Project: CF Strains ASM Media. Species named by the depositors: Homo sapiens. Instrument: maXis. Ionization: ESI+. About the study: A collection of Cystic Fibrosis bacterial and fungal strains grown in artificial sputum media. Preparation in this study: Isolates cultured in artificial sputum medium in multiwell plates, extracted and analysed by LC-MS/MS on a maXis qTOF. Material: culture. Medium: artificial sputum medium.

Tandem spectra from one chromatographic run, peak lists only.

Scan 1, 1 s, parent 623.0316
mz,intensity
125.991,8
204.970,8
248.914,9
269.931,7
287.950,6
289.940,8
290.927,9
311.949,9
331.955,10
351.963,11
353.958,8
373.959,8
393.970,15
403.879,7
413.976,14
416.967,7
455.987,18
456.983,9
457.987,7
475.991,27
476.983,7
477.988,26
478.985,8
540.005,91
541.009,14
542.009,7
558.019,34
623.030,100

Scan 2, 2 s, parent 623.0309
mz,intensity
86.991,6
167.998,7
228.908,6
274.927,7
287.947,7
309.949,7
311.945,6
331.949,8
333.943,7
351.955,11
371.963,9
373.969,8
391.975,6
393.973,21
394.976,9
411.979,7
413.976,26
415.970,11
433.985,7
455.987,33
475.990,18
477.988,37
494.005,6
495.990,8
540.005,97
541.005,8
558.013,30
623.031,100

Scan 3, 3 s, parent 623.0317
mz,intensity
123.995,6
125.987,7
206.975,6
245.934,5
289.942,10
290.004,6
292.918,7
312.005,7
331.953,10
333.948,6
351.959,11
352.946,6
353.681,5
353.960,5
375.011,5
393.969,17
411.987,5
413.977,9
415.972,21
416.960,7
455.988,10
475.989,17
477.989,26
540.007,72
541.006,21
558.018,26
559.022,5
623.033,100

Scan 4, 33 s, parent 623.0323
mz,intensity
125.988,9
212.917,6
247.930,8
269.939,8
270.004,7
289.940,6
292.921,7
331.957,8
351.958,7
353.956,10
354.941,9
373.961,6
391.976,6
393.972,20
395.407,6
395.962,12
413.977,18
415.975,8
455.987,35
475.989,20
477.991,33
478.995,7
540.005,100
541.012,11
558.015,20
559.028,7
616.908,6
623.035,69

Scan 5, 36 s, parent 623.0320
mz,intensity
230.016,6
248.911,7
248.977,7
289.943,15
290.930,6
292.918,7
331.952,13
351.954,10
352.951,8
393.970,20
395.965,7
413.979,9
415.969,8
416.964,9
425.199,6
453.080,7
455.987,11
457.990,7
475.994,20
477.987,23
478.989,10
540.005,100
540.067,11
541.000,16
558.017,22
602.032,8
613.717,6
623.031,97

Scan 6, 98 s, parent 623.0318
mz,intensity
103.995,5
125.991,6
126.009,6
204.975,6
267.948,5
268.982,7
269.943,11
292.908,5
299.028,5
311.952,6
329.968,7
331.952,19
336.949,6
349.972,6
352.019,5
393.970,16
413.973,15
415.973,9
455.992,19
475.993,13
477.989,39
478.990,11
540.006,77
541.004,18
558.016,15
559.023,10
621.136,6
623.032,100

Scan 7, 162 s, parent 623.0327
mz,intensity
125.992,18
136.068,8
185.943,7
225.960,7
229.980,7
290.005,7
290.925,7
291.935,8
305.964,6
329.952,7
331.952,16
349.950,7
393.974,16
395.971,16
411.979,11
413.986,8
415.972,22
455.987,27
457.984,7
475.990,26
477.991,32
478.991,10
540.008,76
540.139,7
541.011,14
557.100,6
558.020,18
623.031,100

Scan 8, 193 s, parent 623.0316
mz,intensity
125.995,8
247.053,7
247.933,8
286.021,7
290.004,14
290.923,8
291.943,10
351.958,15
371.964,10
391.987,8
393.966,14
395.963,9
411.977,7
413.979,15
415.972,12
416.968,12
455.989,25
456.989,7
457.985,7
475.993,28
477.987,28
495.999,10
530.108,7
540.005,86
541.008,8
558.017,32
603.043,7
623.031,100

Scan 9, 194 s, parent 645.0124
mz,intensity
158.060,66
159.086,52
168.078,63
199.180,39
202.128,70
256.096,49
269.116,45
283.107,45
312.125,40
315.128,41
316.155,50
326.166,59
332.845,50
339.247,51
346.125,56
399.194,45
426.113,43
464.016,46
467.444,46
476.938,41
492.757,47
496.116,41
534.254,42
560.266,53
594.269,45
631.279,45
643.362,40
645.012,100

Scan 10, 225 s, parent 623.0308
mz,intensity
101.063,7
125.993,7
229.944,8
263.100,10
286.140,10
287.949,9
309.945,10
320.125,15
331.952,18
351.956,8
353.963,7
371.788,7
393.967,27
394.976,10
413.972,9
415.984,10
416.957,8
455.985,18
457.974,11
475.995,12
477.989,32
538.010,7
540.005,98
541.003,17
558.018,18
602.020,7
602.067,7
623.032,100

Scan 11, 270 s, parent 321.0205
mz,intensity
97.064,15
103.057,11
106.978,11
130.062,16
130.998,14
136.931,11
137.076,15
148.899,13
158.058,100
159.064,33
160.072,11
161.947,20
171.065,19
176.068,20
178.989,13
183.065,11
186.057,18
187.056,13
193.072,12
198.093,16
216.056,11
217.030,15
218.082,16
227.017,13
233.068,11
237.955,11
244.047,11
321.023,15

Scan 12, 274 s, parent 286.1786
mz,intensity
85.011,16
99.039,12
102.090,14
104.052,11
119.002,17
121.071,14
130.064,12
131.000,11
149.093,9
155.122,16
156.193,10
159.067,49
166.972,11
167.080,12
168.091,13
172.070,39
173.076,10
184.073,24
185.081,10
194.001,13
195.966,11
198.087,21
212.013,10
247.090,12
247.988,11
268.177,12
270.184,28
286.176,100

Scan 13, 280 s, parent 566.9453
mz,intensity
137.023,31
137.045,9
149.008,8
159.001,8
165.091,7
180.108,7
214.038,7
259.972,8
267.130,8
271.994,9
273.979,7
274.023,8
293.969,65
294.969,13
295.964,100
297.972,7
300.053,11
310.939,7
312.982,7
329.948,8
345.966,7
347.949,13
363.961,8
367.046,8
376.205,9
433.001,8
500.980,7
532.929,9

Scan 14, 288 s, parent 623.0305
mz,intensity
222.861,5
250.905,5
268.995,5
289.938,9
290.926,7
290.950,5
291.038,5
308.940,5
331.953,8
336.948,5
351.958,12
371.962,10
393.970,17
413.979,20
414.984,7
415.974,10
416.958,6
453.021,5
455.988,19
460.976,5
475.992,11
477.992,21
478.358,6
478.985,5
540.004,61
541.005,5
558.011,18
623.031,100

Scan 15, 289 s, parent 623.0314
mz,intensity
224.987,9
229.923,9
248.977,14
250.980,9
270.922,9
290.926,25
292.913,17
331.952,14
333.697,10
353.955,11
371.968,9
377.069,8
393.972,23
395.968,16
413.966,27
415.968,13
416.960,13
456.035,12
457.979,12
475.988,37
477.991,30
478.986,14
540.007,100
541.009,11
558.018,28
560.077,10
584.808,9
623.030,96

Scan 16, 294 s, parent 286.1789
mz,intensity
103.061,15
115.022,13
115.054,13
116.047,15
123.039,13
127.111,12
132.042,12
143.074,13
146.055,13
154.971,13
159.067,30
160.070,18
162.054,16
172.074,52
173.080,14
175.059,15
182.074,15
183.066,29
184.075,47
185.075,14
186.090,100
186.125,13
187.098,22
197.079,13
199.099,14
200.067,13
268.176,22
270.186,46

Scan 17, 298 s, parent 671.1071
mz,intensity
137.013,12
156.037,12
195.032,8
243.048,12
244.890,14
245.145,9
246.001,9
247.988,9
266.153,11
277.920,9
279.150,9
288.122,8
290.920,12
307.105,10
309.056,8
312.279,9
347.051,100
348.053,9
349.054,17
349.172,12
351.183,10
353.154,9
436.189,9
497.308,9
510.943,11
536.347,12
578.562,13
616.991,8

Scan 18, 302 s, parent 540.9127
mz,intensity
121.023,12
152.998,22
154.996,13
200.955,20
202.952,30
210.068,52
213.036,12
227.251,13
234.884,14
257.092,12
301.091,13
305.092,13
334.937,15
352.947,95
353.943,27
354.944,100
355.949,18
356.960,17
378.735,14
379.031,96
380.035,42
381.029,94
382.030,35
419.659,14
442.968,13
444.926,12
538.924,14
540.915,51

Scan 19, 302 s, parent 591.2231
mz,intensity
149.013,9
160.050,9
167.998,8
188.891,10
200.923,8
206.078,8
217.065,10
229.980,8
233.187,9
235.878,9
277.910,8
279.114,7
289.094,11
307.104,100
307.213,10
307.740,10
308.110,30
308.162,8
309.115,11
311.177,8
357.272,8
370.984,7
383.995,10
384.057,8
415.187,9
418.926,8
446.987,9
469.229,11

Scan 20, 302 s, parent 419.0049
mz,intensity
97.070,12
98.969,13
133.073,14
149.025,13
173.964,13
187.985,26
206.944,14
214.082,13
215.151,13
242.969,22
251.971,13
253.958,15
267.960,13
267.992,13
273.980,18
274.993,17
277.931,14
287.014,16
289.008,100
289.041,23
300.000,15
301.010,17
302.957,14
307.019,55
308.026,17
321.000,97
321.998,27
333.990,18

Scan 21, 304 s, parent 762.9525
mz,intensity
129.048,20
223.125,16
225.077,24
282.959,15
351.244,17
410.292,18
477.111,16
489.378,18
540.914,18
553.946,16
561.895,18
564.051,18
598.862,16
612.895,34
613.894,20
614.431,17
614.880,31
616.872,41
659.829,17
668.912,25
669.914,22
670.910,100
672.918,31
673.908,30
688.911,22
689.929,19
713.912,20
721.945,16

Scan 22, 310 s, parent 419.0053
mz,intensity
120.043,10
132.877,9
146.062,10
158.939,10
169.967,16
206.944,15
232.957,9
236.018,11
243.104,11
260.110,9
274.982,10
276.928,18
287.008,26
289.009,77
289.048,10
290.014,12
293.009,11
293.932,11
294.010,12
294.958,10
301.008,34
307.020,20
321.000,100
321.999,18
331.981,9
332.977,10
333.990,23
381.118,11

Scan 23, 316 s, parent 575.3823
mz,intensity
134.016,11
150.051,14
166.979,12
211.105,11
213.109,10
229.158,13
233.187,10
252.081,10
257.963,10
270.186,20
271.192,11
288.197,100
288.247,12
289.198,20
289.267,13
307.008,14
311.917,10
319.156,13
326.226,12
329.037,14
342.036,15
351.095,11
427.115,14
465.190,11
484.990,11
506.992,12
521.234,11
573.166,11

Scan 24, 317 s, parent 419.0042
mz,intensity
90.943,8
100.018,9
120.088,10
146.055,12
162.956,8
172.078,8
173.005,8
187.987,11
247.014,11
250.964,15
253.961,8
264.954,9
289.008,100
290.014,13
291.934,10
293.923,8
294.931,9
296.928,9
301.009,15
307.020,36
308.019,10
318.998,10
320.997,71
321.999,27
322.998,8
332.982,13
333.986,21
376.972,9

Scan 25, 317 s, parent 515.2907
mz,intensity
146.043,12
155.013,10
164.984,8
167.916,10
168.011,9
173.089,10
174.055,10
176.920,7
179.071,7
182.074,12
198.093,7
198.983,10
200.101,12
246.975,7
258.147,100
258.202,8
258.954,9
259.024,8
259.149,26
280.001,9
288.200,8
297.130,9
310.753,7
312.188,7
335.064,7
385.011,8
402.996,8
409.025,9

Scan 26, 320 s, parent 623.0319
mz,intensity
125.989,7
131.955,7
151.010,8
168.007,8
206.078,8
269.936,10
285.947,10
288.933,8
329.957,8
331.957,11
352.948,9
374.965,7
393.970,36
408.137,8
413.976,8
415.972,13
433.979,7
441.971,8
455.984,14
475.992,20
477.988,46
540.006,85
541.013,11
541.997,8
548.058,8
558.019,31
563.471,8
623.032,100

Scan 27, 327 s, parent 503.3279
mz,intensity
103.947,2
145.051,2
159.069,4
160.063,2
160.829,2
162.051,4
173.081,2
186.090,2
204.009,2
242.154,9
242.225,2
242.921,2
243.155,3
244.097,2
244.168,100
244.970,2
245.058,2
245.173,19
245.233,2
246.176,3
260.164,69
260.200,3
260.816,2
261.165,10
262.054,2
262.167,5
268.989,2
309.990,2

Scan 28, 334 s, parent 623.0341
mz,intensity
285.955,9
286.711,8
289.947,10
291.937,14
311.946,10
331.950,9
332.941,11
333.941,7
351.960,9
354.931,9
374.028,7
391.975,7
413.975,20
415.972,16
455.986,23
457.987,8
458.398,7
475.998,14
477.989,25
478.968,7
479.966,8
514.003,7
540.005,68
541.008,8
558.013,30
602.028,11
621.417,47
623.033,100

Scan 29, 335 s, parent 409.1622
mz,intensity
99.044,8
105.066,8
138.902,8
145.051,8
160.954,8
168.981,11
184.072,9
185.042,7
188.110,13
218.876,8
226.927,10
231.055,8
246.988,13
250.191,11
256.920,8
258.938,8
258.992,8
263.165,9
265.003,8
267.975,9
268.086,12
276.956,8
300.980,8
320.023,8
323.017,8
325.003,10
339.090,11
409.161,100

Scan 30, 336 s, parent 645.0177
mz,intensity
130.996,6
139.045,6
184.982,6
187.013,7
191.022,6
199.124,7
216.117,9
217.127,7
240.856,6
260.164,100
261.169,36
262.179,7
282.876,8
308.197,7
324.033,9
382.866,6
408.980,6
417.158,11
417.413,7
420.795,6
447.125,6
448.842,6
457.934,6
475.051,9
526.312,6
543.024,7
641.368,6
643.368,7

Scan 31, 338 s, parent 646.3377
mz,intensity
100.977,8
151.007,8
164.931,7
188.899,7
192.051,7
200.931,7
202.965,7
208.945,8
234.957,9
240.261,9
260.163,100
261.160,12
308.099,8
313.137,8
318.996,7
345.190,6
347.109,9
356.775,8
365.228,7
380.994,7
396.993,7
409.167,17
410.159,8
443.212,7
451.195,7
483.197,6
635.065,7
644.009,11

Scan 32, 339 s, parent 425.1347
mz,intensity
143.096,14
172.005,13
173.966,12
201.970,11
220.001,12
224.956,13
236.850,12
253.988,13
262.887,13
266.984,14
267.956,12
274.998,19
276.156,14
277.059,14
289.007,100
289.974,11
290.014,13
292.998,12
294.024,12
294.937,19
301.001,22
306.002,13
307.021,24
308.023,18
320.997,75
321.997,21
333.990,23
352.989,12

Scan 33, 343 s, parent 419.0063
mz,intensity
136.016,10
146.056,12
179.039,9
184.134,10
191.972,9
199.955,11
203.008,8
209.981,10
212.935,8
221.084,8
247.008,8
260.994,12
275.968,9
289.008,100
290.009,17
291.000,8
293.002,37
294.945,12
300.998,12
301.298,8
307.020,22
308.022,12
321.000,94
322.000,25
322.999,14
332.976,15
333.008,8
333.987,16

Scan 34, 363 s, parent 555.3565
mz,intensity
82.067,6
94.037,6
162.053,6
168.075,8
169.015,6
172.021,6
185.080,6
186.054,6
198.093,6
207.233,7
221.028,5
237.290,6
247.810,7
268.168,15
269.172,12
270.184,96
271.186,12
271.845,6
274.151,6
286.180,100
287.185,16
288.180,18
335.204,7
339.130,8
359.122,6
404.882,6
429.328,6
446.117,6

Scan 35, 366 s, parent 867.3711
mz,intensity
123.041,2
166.982,3
234.281,3
250.059,3
281.137,2
286.176,3
287.179,2
362.729,4
370.153,3
398.369,2
415.212,2
437.195,9
437.248,2
441.114,3
442.940,3
451.267,2
453.167,100
454.169,27
455.169,16
456.174,4
456.943,2
457.067,3
457.192,2
484.124,3
606.578,3
645.629,3
686.769,3
865.246,3

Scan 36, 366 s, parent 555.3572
mz,intensity
119.080,10
124.017,13
127.037,9
131.007,12
144.885,12
164.931,10
251.053,11
259.152,9
268.161,9
270.185,100
271.186,31
271.229,13
286.181,58
287.182,22
303.157,10
307.018,10
307.865,12
309.937,9
333.117,11
369.182,12
388.903,11
437.186,37
438.192,34
439.321,11
442.142,10
471.764,9
473.186,11
513.183,13

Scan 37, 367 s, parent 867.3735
mz,intensity
151.000,4
286.176,3
290.168,3
294.188,4
353.236,3
354.212,4
406.148,3
416.221,4
421.240,4
426.988,4
437.197,11
438.192,4
453.167,100
454.169,16
454.296,4
455.167,12
457.186,3
457.216,4
476.813,4
497.934,4
572.073,3
592.952,4
682.089,4
687.087,4
747.105,3
764.104,3
831.145,3
847.052,3

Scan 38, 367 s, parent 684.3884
mz,intensity
75.975,8
131.030,5
165.069,5
210.941,6
245.092,4
259.149,6
268.173,30
269.175,17
270.184,100
271.187,9
272.203,5
274.147,13
336.299,5
363.161,6
408.933,5
437.196,30
437.251,6
438.192,6
458.096,5
476.952,5
485.884,5
544.309,6
549.008,4
555.126,5
644.030,5
666.192,5
680.455,5
682.229,5

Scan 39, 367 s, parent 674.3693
mz,intensity
89.057,8
146.977,9
161.131,11
164.954,8
171.008,7
188.069,7
247.923,7
258.147,14
258.283,7
259.158,8
260.165,100
261.167,53
262.174,7
278.759,6
317.167,8
322.993,6
325.054,7
333.266,7
335.997,7
349.254,7
411.199,6
437.195,21
438.196,6
440.159,6
462.899,9
469.036,7
565.152,7
595.001,6

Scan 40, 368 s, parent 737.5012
mz,intensity
116.082,8
137.057,11
149.011,7
164.008,7
164.923,8
176.129,9
281.267,8
286.179,12
323.300,8
358.208,8
392.026,8
414.191,9
418.963,8
437.194,24
438.198,17
444.863,9
453.855,7
531.089,7
577.272,7
584.819,7
594.972,9
600.040,7
603.014,7
609.377,7
614.167,14
643.993,16
662.125,9
737.503,100

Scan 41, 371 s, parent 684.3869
mz,intensity
135.003,3
184.073,3
185.088,2
210.119,3
226.861,3
228.103,3
228.917,3
242.806,3
270.184,100
270.239,3
271.184,9
271.229,4
272.201,55
272.296,4
273.202,11
274.141,2
274.207,6
274.279,5
292.163,5
335.246,3
340.955,3
400.717,3
439.933,3
467.168,3
493.970,4
496.860,3
521.062,3
628.978,3

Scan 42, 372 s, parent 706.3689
mz,intensity
82.945,4
114.842,7
124.998,6
184.072,11
190.166,5
192.032,6
255.069,7
269.719,4
271.185,4
276.159,6
290.916,5
325.096,5
329.000,5
343.132,5
357.192,5
411.206,5
412.283,4
437.190,100
438.194,18
439.192,11
441.727,5
465.044,5
509.048,6
542.075,5
565.907,5
641.443,6
662.993,6
687.430,6

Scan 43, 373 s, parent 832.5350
mz,intensity
175.222,2
184.073,6
222.105,2
258.899,2
261.159,2
270.184,8
272.198,27
273.202,7
285.260,2
286.182,2
288.194,13
289.196,3
290.167,2
292.166,55
293.170,15
294.182,100
294.228,4
295.184,16
312.189,6
427.287,2
467.022,2
474.782,2
540.826,2
561.881,3
562.578,2
563.357,5
564.364,3
565.375,3

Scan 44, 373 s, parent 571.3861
mz,intensity
120.079,10
159.070,11
164.925,11
166.979,11
201.123,10
219.956,10
228.097,11
245.954,10
270.184,44
271.185,29
272.200,39
284.202,17
285.214,12
286.175,12
288.194,34
292.128,10
297.871,10
300.019,14
300.194,100
301.199,16
302.195,13
306.899,10
353.808,12
368.911,11
469.965,13
481.010,13
491.125,10
497.316,10

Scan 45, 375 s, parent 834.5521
mz,intensity
184.072,6
189.060,3
192.126,4
202.903,4
224.011,4
225.877,3
240.853,4
248.759,4
259.239,3
270.177,4
272.159,4
272.200,70
273.202,18
274.207,8
274.721,4
288.194,35
289.197,17
290.204,8
292.165,43
293.170,7
294.182,100
294.900,3
295.188,24
311.184,5
312.265,5
563.361,4
565.375,9
566.382,6

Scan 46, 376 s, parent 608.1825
mz,intensity
151.002,9
260.164,31
305.037,19
331.011,15
336.226,8
349.025,78
350.025,9
355.017,9
367.035,100
368.039,24
369.035,16
421.170,24
437.143,20
461.153,11
474.956,8
491.155,14
492.165,11
502.178,9
503.174,28
504.185,24
506.201,8
507.134,29
508.143,19
509.116,10
562.180,17
564.188,9
574.199,10
608.180,53

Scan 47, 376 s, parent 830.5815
mz,intensity
55.015,3
117.913,3
147.846,3
184.071,5
185.074,3
251.986,3
263.155,3
270.185,41
271.186,7
272.200,100
272.275,3
273.204,19
287.020,2
288.194,57
288.250,5
289.195,15
290.910,3
292.091,3
292.168,6
294.178,6
295.194,3
310.175,3
332.979,3
333.215,2
394.979,3
437.925,3
559.396,3
726.363,3

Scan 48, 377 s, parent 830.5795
mz,intensity
104.105,7
115.034,7
123.118,7
184.072,7
185.099,6
199.154,7
201.016,8
217.986,11
252.905,7
261.867,6
270.184,64
270.226,8
271.194,13
272.199,100
272.265,11
273.206,27
273.236,10
286.187,8
288.194,56
289.201,19
290.205,6
305.029,8
336.959,8
437.934,8
481.189,7
561.387,8
681.881,7
686.034,6

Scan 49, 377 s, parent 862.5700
mz,intensity
134.998,9
171.990,8
270.180,7
271.977,7
272.200,9
286.172,6
288.195,100
289.198,26
300.960,7
302.165,7
302.213,7
319.028,9
526.216,6
575.358,7
589.674,8
617.386,7
631.069,9
638.010,6
661.045,7
664.997,6
674.974,7
709.019,6
749.088,12
763.988,7
789.941,7
797.878,7
834.851,8
845.048,7

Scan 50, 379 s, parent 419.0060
mz,intensity
87.918,9
119.091,9
149.007,9
157.928,16
171.914,13
209.980,10
224.949,16
232.964,10
237.958,9
242.964,10
245.023,9
248.038,9
250.968,9
272.974,9
285.989,10
287.016,16
289.008,61
290.999,13
293.002,30
300.997,14
307.021,27
308.030,14
320.998,100
322.003,18
323.000,12
323.998,10
332.981,12
333.994,18

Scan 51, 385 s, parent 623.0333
mz,intensity
128.999,10
186.958,13
290.927,12
292.920,14
309.947,14
349.066,20
351.957,14
353.956,20
391.978,16
393.968,34
394.977,13
395.956,13
411.977,13
413.975,26
415.972,12
455.991,19
457.981,10
475.991,19
477.993,60
478.967,12
479.018,16
499.069,13
540.005,97
541.008,16
558.018,35
611.798,10
620.759,11
623.031,100
